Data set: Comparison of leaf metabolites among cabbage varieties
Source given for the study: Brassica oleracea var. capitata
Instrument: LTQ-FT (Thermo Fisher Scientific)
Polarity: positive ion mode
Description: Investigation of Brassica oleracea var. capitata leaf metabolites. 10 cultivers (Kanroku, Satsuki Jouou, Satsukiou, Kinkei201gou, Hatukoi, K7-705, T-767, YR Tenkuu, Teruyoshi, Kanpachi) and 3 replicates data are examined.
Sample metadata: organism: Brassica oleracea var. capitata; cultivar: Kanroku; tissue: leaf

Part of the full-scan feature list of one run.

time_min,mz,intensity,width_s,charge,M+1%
23.59,810.954,6.8e3,49,-,-
23.62,492.207,2.8e4,8,-,-
23.62,501.143,1.6e4,9,-,-
23.62,308.000,1.0e4,22,-,-
23.65,198.185,1.4e4,42,-,-
23.70,818.914,2.0e4,53,-,-
23.74,723.213,4.0e4,6,-,-
23.74,1101.766,8.7e3,46,-,-
23.74,223.535,8.3e3,21,-,-
23.77,378.039,4.8e4,133,-,-
23.77,381.035,2.7e4,15,-,-
23.77,382.029,2.2e4,32,-,-
23.77,540.604,8.5e3,22,-,-
23.77,207.159,5.0e3,13,-,-
23.80,540.946,4.9e4,66,-,-
23.80,249.206,2.0e4,30,-,-
23.80,626.278,5.8e3,22,-,-
23.80,195.088,5.2e3,8,-,-
23.84,308.000,1.5e4,20,-,-
23.84,309.997,1.3e4,58,-,-
23.84,546.278,8.6e3,13,-,-
23.84,811.877,7.2e3,44,-,-
23.84,235.173,7.0e3,114,-,-
23.92,818.369,8.0e3,27,-,-
23.99,381.037,2.1e4,11,-,-
23.99,249.206,1.8e4,35,-,-
23.99,469.339,7.3e3,68,-,-
24.03,612.208,2.7e4,44,-,-
24.03,224.185,1.9e4,13,-,-
24.03,610.211,1.6e4,114,-,-
24.06,772.266,4.0e4,11,-,-
24.06,294.263,8.7e3,49,-,-
24.10,531.170,4.1e4,11,-,-
24.10,1123.601,9.3e3,29,-,-
24.10,381.026,5.0e3,23,-,-
24.15,223.533,7.9e3,20,-,-
24.18,381.035,3.0e4,25,-,-
24.18,249.206,2.1e4,9,-,-
24.21,474.233,3.1e4,8,-,-
24.21,1121.730,1.7e4,31,-,-
24.21,1495.770,1.5e4,229,-,-
24.21,457.194,1.0e4,8,-,-
24.21,267.236,7.0e3,17,-,-
24.21,1118.792,5.8e3,17,-,-
24.25,224.185,1.6e4,10,-,-
24.25,1119.769,6.3e3,20,-,-
24.28,640.287,7.8e3,46,-,-
24.32,551.351,2.2e4,11,-,-
24.32,382.029,2.0e4,20,-,-
24.32,833.516,8.2e3,15,-,-
24.32,360.150,7.3e3,18,-,-
24.37,223.533,1.1e4,38,-,-
24.37,1118.764,8.2e3,74,-,-
24.40,495.114,1.9e4,17,-,-
24.40,811.440,8.3e3,40,-,-
24.44,376.022,5.0e3,30,-,-
24.51,1146.753,2.4e4,106,1,79
24.51,609.234,8.8e3,133,-,-
24.54,224.185,1.7e4,23,-,-
24.54,142.097,1.2e4,49,-,-
24.62,610.296,1.3e4,27,-,-
24.62,381.026,6.2e3,29,-,-
24.62,378.017,5.1e3,46,-,-
24.66,459.222,4.8e4,8,-,-
24.66,380.036,1.1e4,24,-,-
24.69,610.273,1.9e4,29,-,-
24.69,249.206,1.4e4,20,-,-
24.69,294.264,1.1e4,37,-,-
24.69,239.212,7.5e3,38,-,-
24.73,470.357,2.9e4,103,-,-
24.73,611.262,6.8e3,18,-,-
24.76,541.280,2.1e4,24,-,-
24.76,198.185,1.0e4,33,-,-
24.76,834.407,1.0e4,49,-,-
24.85,381.035,2.8e4,37,-,-
24.85,811.400,2.1e4,55,-,-
24.88,266.230,1.4e4,34,-,-
24.95,308.000,1.7e4,29,-,-
24.95,834.908,9.4e3,20,-,-
24.99,377.032,1.5e4,254,-,-
25.04,249.206,1.7e4,15,-,-
25.04,626.278,6.3e3,9,-,-
25.07,376.020,6.2e3,49,-,-
25.10,381.035,2.7e4,25,-,-
25.10,541.281,2.2e4,18,-,-
25.10,378.018,5.4e3,15,-,-
25.14,376.042,4.2e4,50,-,-
25.14,223.537,9.7e3,25,-,-
25.21,978.263,4.1e4,9,1,56
25.21,382.029,2.4e4,62,-,-
25.26,810.954,8.2e3,144,-,-
25.26,1123.720,7.8e3,53,-,-
25.29,308.000,1.3e4,20,-,-
25.33,677.207,2.1e4,8,-,-
25.33,249.206,1.8e4,27,-,-
25.33,1118.796,6.7e3,19,-,-
25.36,811.439,8.2e3,45,-,-
25.36,611.263,4.9e3,15,-,-
25.39,635.271,1.6e4,9,-,-
25.39,612.289,9.3e3,38,-,-
25.39,1124.593,4.9e3,23,-,-
25.43,811.904,1.2e4,61,-,-
25.43,199.029,1.2e4,63,-,-
25.43,1126.684,6.3e3,21,-,-
25.48,834.407,1.0e4,40,-,-
25.51,224.185,1.5e4,27,-,-
25.51,540.927,7.0e3,31,-,-
25.55,381.035,3.2e4,52,-,-
25.55,551.351,2.1e4,18,2,105
25.55,948.256,1.3e4,9,-,-
25.55,391.284,8.8e3,15,-,-
25.58,737.228,4.5e4,18,1,53
25.58,142.097,8.1e3,22,-,-
25.62,382.029,2.5e4,12,-,-
25.62,810.938,1.6e4,224,-,-
25.62,1104.704,7.6e3,44,-,-
25.65,308.000,1.5e4,33,-,-
25.70,249.205,1.5e4,15,-,-
25.70,613.210,7.9e3,18,-,-
25.74,235.185,8.7e3,27,-,-
25.74,1119.768,7.3e3,56,-,-
25.77,610.295,1.1e4,13,-,-
25.77,818.396,9.9e3,20,-,-
25.77,1101.736,8.5e3,27,-,-
25.77,378.017,8.1e3,58,-,-
25.84,379.034,1.3e4,74,-,-
25.84,380.039,1.2e4,36,-,-
25.84,223.533,1.1e4,29,-,-
25.84,540.927,7.0e3,13,-,-
25.88,812.418,1.2e4,64,-,-
25.93,707.218,2.2e4,14,-,-
25.93,224.185,1.6e4,16,-,-
25.93,309.997,1.4e4,114,-,-
25.93,657.264,7.6e3,11,-,-
25.93,1124.599,6.7e3,13,-,-
25.96,377.046,1.2e4,20,-,-
25.96,142.097,8.9e3,22,-,-
26.03,224.185,1.6e4,13,-,-
26.03,609.234,9.1e3,38,-,-
26.03,611.275,7.2e3,34,-,-
26.10,541.280,1.9e4,49,-,-
26.10,249.206,1.9e4,13,-,-
26.10,308.000,1.4e4,9,-,-
26.10,726.326,6.1e3,27,-,-
26.15,382.029,2.0e4,44,-,-
26.15,239.212,1.0e4,33,-,-
26.15,540.593,8.7e3,51,-,-
26.22,1146.753,1.9e4,69,-,-
26.22,223.535,1.2e4,27,-,-
26.22,613.211,7.1e3,15,-,-
26.25,469.339,1.0e4,170,-,-
26.25,195.087,8.7e3,17,-,-
26.29,199.029,1.1e4,23,-,-
26.32,811.400,2.5e4,9,-,-
26.37,142.097,8.9e3,13,-,-
26.41,610.274,2.0e4,23,-,-
26.41,833.518,1.5e4,40,-,-
26.44,224.185,3.6e4,11,-,-
26.44,811.441,8.3e3,11,-,-
26.44,324.206,6.9e3,13,-,-
26.44,818.372,4.7e3,15,-,-
26.48,308.000,1.2e4,29,-,-
26.51,224.185,4.9e4,11,-,-
26.51,207.159,1.7e4,9,-,-
26.51,1123.596,1.0e4,55,-,-
26.54,612.289,1.2e4,34,-,-
26.54,843.454,8.7e3,19,-,-
26.63,198.185,1.1e4,67,-,-
26.63,640.287,9.0e3,31,-,-
26.66,850.546,8.4e3,13,-,-
26.70,810.899,4.5e4,243,-,-
26.70,978.322,3.0e4,8,-,-
26.70,470.356,2.9e4,73,-,-
26.70,379.043,7.8e3,17,-,-
26.73,819.415,9.0e3,21,-,-
26.82,381.035,2.6e4,20,-,-
26.82,834.407,1.0e4,27,-,-
26.82,810.956,7.8e3,42,-,-
26.89,376.021,6.6e3,154,-,-
26.92,142.097,1.0e4,52,-,-
26.92,811.877,7.8e3,118,-,-
26.95,810.372,4.9e4,1516,-,-
26.95,381.035,2.6e4,21,-,-
26.95,379.029,1.4e4,179,-,-
26.95,540.928,8.5e3,32,-,-
26.99,610.211,1.4e4,40,-,-
26.99,199.029,1.2e4,21,-,-
26.99,612.289,9.4e3,21,-,-
27.04,324.207,9.1e3,87,-,-
27.04,540.604,8.0e3,11,-,-
27.04,379.044,7.0e3,36,-,-
27.11,249.206,1.9e4,24,-,-
27.11,610.274,1.8e4,42,-,-
27.11,611.262,7.0e3,46,-,-
27.15,376.042,4.7e4,165,1,14
27.15,382.029,2.0e4,17,-,-
27.18,198.185,1.2e4,49,-,-
27.21,1121.730,1.3e4,173,-,-
27.21,1104.705,1.3e4,15,-,-
27.27,378.039,4.8e4,116,-,-
27.27,309.997,1.4e4,67,-,-
27.27,199.029,1.2e4,31,-,-
27.30,378.017,7.1e3,63,-,-
27.30,609.318,5.8e3,10,-,-
27.33,381.035,3.2e4,10,-,-
27.37,224.185,1.7e4,15,-,-
27.37,609.234,7.9e3,15,-,-
27.40,469.347,7.8e3,38,-,-
27.49,612.289,1.2e4,51,-,-
27.49,241.074,1.1e4,42,-,-
27.52,382.029,2.2e4,13,-,-
27.52,611.214,6.4e3,23,-,-
27.56,308.000,1.5e4,19,-,-
27.56,1120.642,4.8e3,21,-,-
27.59,235.173,9.5e3,112,-,-
27.59,819.414,8.4e3,34,-,-
27.62,379.044,7.7e3,22,-,-
27.66,551.351,2.9e4,22,-,-
27.66,249.206,1.7e4,51,-,-
27.74,834.407,1.2e4,40,-,-
27.74,198.185,1.0e4,16,-,-
27.77,382.029,1.9e4,27,-,-
27.81,380.038,1.6e4,19,-,-
27.84,381.035,3.0e4,27,-,-
27.84,818.913,1.9e4,118,-,-
27.84,142.097,9.3e3,45,-,-
27.84,611.262,6.0e3,17,-,-
27.88,308.000,1.7e4,27,-,-
27.88,378.017,6.5e3,50,-,-
27.93,811.901,1.7e4,18,-,-
27.93,223.532,1.3e4,25,-,-
27.96,224.185,1.9e4,35,-,-
27.96,198.185,1.2e4,35,-,-
27.96,1141.659,1.0e4,28,-,-
28.03,540.604,1.0e4,20,-,-
28.03,142.097,9.9e3,13,-,-
28.03,382.037,6.5e3,15,-,-
28.07,241.074,1.3e4,35,-,-
28.10,812.418,1.3e4,27,-,-
28.10,540.928,9.5e3,57,-,-
28.10,810.955,7.4e3,103,-,-
28.15,1123.596,1.1e4,20,-,-
28.19,308.000,1.4e4,19,-,-
28.22,1133.740,9.3e3,74,-,-
28.22,726.324,7.3e3,42,-,-
28.26,541.614,8.1e3,18,-,-
28.26,811.439,7.1e3,99,-,-
28.29,540.593,9.9e3,107,-,-
28.29,657.265,6.9e3,31,-,-
28.33,607.264,2.8e4,47,-,-
28.33,249.206,1.7e4,11,-,-
28.38,640.286,1.1e4,25,-,-
28.38,819.415,1.0e4,22,-,-
28.38,611.277,7.3e3,18,-,-
28.41,811.400,2.3e4,50,-,-
28.41,309.997,1.4e4,43,-,-
28.41,1101.765,8.2e3,25,-,-
28.48,224.185,2.1e4,42,-,-
28.48,308.000,1.4e4,11,-,-
28.48,469.339,8.3e3,125,-,-
28.48,223.529,7.6e3,24,-,-
28.52,378.039,4.5e4,42,-,-
28.52,382.029,2.3e4,25,-,-
28.52,266.235,8.8e3,29,-,-
28.52,469.347,8.4e3,25,-,-
28.52,1124.598,7.0e3,23,-,-
28.60,381.035,2.9e4,23,-,-
28.60,199.029,1.2e4,54,-,-
28.60,608.267,1.1e4,43,-,-
28.60,391.284,6.9e3,33,-,-
28.64,308.000,1.6e4,13,-,-
28.64,142.097,1.0e4,31,-,-
28.64,579.269,5.3e3,22,-,-
28.67,834.407,1.0e4,44,-,-
28.67,609.235,8.7e3,54,-,-
28.67,378.049,6.0e3,15,-,-
28.71,610.274,2.4e4,25,-,-
28.71,241.074,1.3e4,50,-,-
28.71,324.207,9.3e3,27,-,-
28.71,1141.652,8.6e3,15,-,-
28.86,376.042,4.2e4,15,-,-
28.86,382.029,2.4e4,21,-,-
28.86,541.281,2.3e4,149,-,-
28.89,819.414,9.5e3,22,-,-
28.89,198.185,9.3e3,15,-,-
28.89,142.097,8.8e3,32,-,-
28.89,611.216,7.1e3,18,-,-
28.93,267.236,1.2e4,34,-,-
28.93,612.289,1.0e4,37,-,-
28.93,381.025,6.6e3,42,-,-
28.96,195.087,7.1e3,11,-,-
28.96,551.329,5.4e3,15,-,-
29.04,540.604,7.8e3,19,-,-
29.08,224.185,1.8e4,40,-,-
29.08,812.417,1.2e4,106,-,-
29.08,1123.719,7.7e3,49,-,-
29.11,551.351,2.7e4,31,-,-
29.11,377.047,8.6e3,15,-,-
29.11,579.270,6.9e3,10,-,-
29.11,1118.792,5.1e3,38,-,-
29.15,376.020,5.8e3,34,-,-
29.15,726.325,5.7e3,15,-,-
29.18,1123.754,4.8e3,18,-,-
29.21,664.490,6.4e3,24,-,-
29.26,376.042,4.5e4,66,-,-
29.26,379.043,8.2e3,31,-,-
29.30,142.097,1.1e4,15,-,-
29.30,324.207,9.3e3,34,-,-
29.30,611.262,8.5e3,68,-,-
29.37,382.029,2.2e4,25,-,-
29.37,1101.763,6.7e3,27,-,-
29.37,378.017,5.7e3,38,-,-
29.40,545.943,1.3e4,20,-,-
29.43,1124.599,1.0e4,86,-,-
29.43,540.928,7.7e3,49,-,-
29.48,199.029,1.2e4,81,-,-
29.48,391.284,7.5e3,13,-,-
29.52,378.039,4.9e4,34,-,-
29.52,381.035,3.3e4,55,-,-
29.55,469.339,8.6e3,66,-,-
29.55,1124.724,5.0e3,20,-,-
29.62,382.029,1.8e4,15,-,-
29.62,223.530,9.7e3,15,-,-
29.66,541.281,2.7e4,19,-,-
29.66,541.613,1.0e4,24,-,-
29.71,1126.686,1.2e4,22,-,-
29.71,1141.655,1.1e4,22,-,-
29.77,249.206,1.7e4,46,-,-
29.77,224.185,1.5e4,26,-,-
29.77,309.997,1.4e4,40,-,-
29.77,811.878,8.1e3,30,-,-
29.87,541.280,2.1e4,17,-,-
29.87,1146.752,1.5e4,28,-,-
29.92,540.593,8.4e3,77,-,-
29.96,235.186,7.5e3,35,-,-
29.99,810.333,6.9e3,15,-,-
30.03,610.273,2.1e4,17,-,-
30.03,640.286,1.0e4,42,-,-
30.03,1123.720,7.2e3,28,-,-
30.06,249.206,1.8e4,37,-,-
30.06,308.000,1.6e4,36,-,-
30.10,381.035,3.1e4,31,-,-
30.15,610.296,1.3e4,42,-,-
30.15,1104.706,1.2e4,55,-,-
30.15,207.159,9.5e3,17,-,-
30.18,629.260,2.4e4,8,-,-
30.18,309.997,2.0e4,26,-,-
30.18,380.037,1.7e4,51,-,-
30.18,810.955,9.3e3,53,-,-
30.18,709.481,7.6e3,13,-,-
30.21,223.532,9.6e3,31,-,-
30.21,811.440,8.0e3,20,-,-
30.25,612.289,1.2e4,77,-,-
30.25,324.206,7.6e3,15,-,-
30.25,378.017,7.2e3,20,-,-
30.25,811.877,6.3e3,36,-,-
30.28,379.044,1.1e4,15,-,-
30.32,382.029,2.5e4,38,-,-
30.32,551.351,2.5e4,11,-,-
30.32,833.517,1.2e4,73,-,-
30.40,199.029,8.8e3,71,-,-
30.40,391.284,8.2e3,40,-,-
30.43,1118.764,1.2e4,79,-,-
30.43,198.185,1.2e4,83,-,-
30.43,142.097,1.1e4,32,-,-
30.43,469.348,1.1e4,37,-,-
30.47,223.533,1.2e4,53,-,-
30.47,540.592,9.1e3,22,-,-
30.47,609.234,7.0e3,77,-,-
30.58,818.396,8.1e3,20,-,-
30.58,379.046,5.9e3,26,-,-
30.62,541.282,1.5e4,20,-,-
30.65,376.042,4.6e4,46,-,-
30.65,235.173,7.4e3,71,-,-
30.65,1120.771,5.3e3,26,-,-
30.69,541.281,2.7e4,57,-,-
30.69,241.074,1.6e4,67,-,-
30.69,540.927,7.5e3,67,-,-
30.72,1101.736,1.2e4,17,-,-
30.75,142.097,1.2e4,29,-,-
30.75,1118.794,8.1e3,33,-,-
30.75,378.016,6.0e3,15,-,-
30.80,541.615,7.3e3,21,-,-
30.80,470.343,6.9e3,21,-,-
30.84,1118.645,2.2e4,545,-,-
30.87,249.206,2.0e4,16,-,-
30.87,540.593,1.1e4,95,-,-
30.97,308.000,1.7e4,40,-,-
30.97,1102.621,9.8e3,88,-,-
31.02,382.029,2.4e4,44,-,-
31.02,810.954,9.3e3,61,-,-
31.07,377.046,1.0e4,39,-,-
31.07,391.284,8.0e3,37,-,-
31.11,1104.704,1.4e4,18,-,-
31.11,726.379,8.4e3,33,-,-
31.14,610.260,2.8e4,1270,1,27
31.14,315.093,1.1e4,23,-,-
31.17,1495.791,1.6e4,289,-,-
31.17,224.185,1.5e4,35,-,-
31.17,612.290,1.2e4,18,-,-
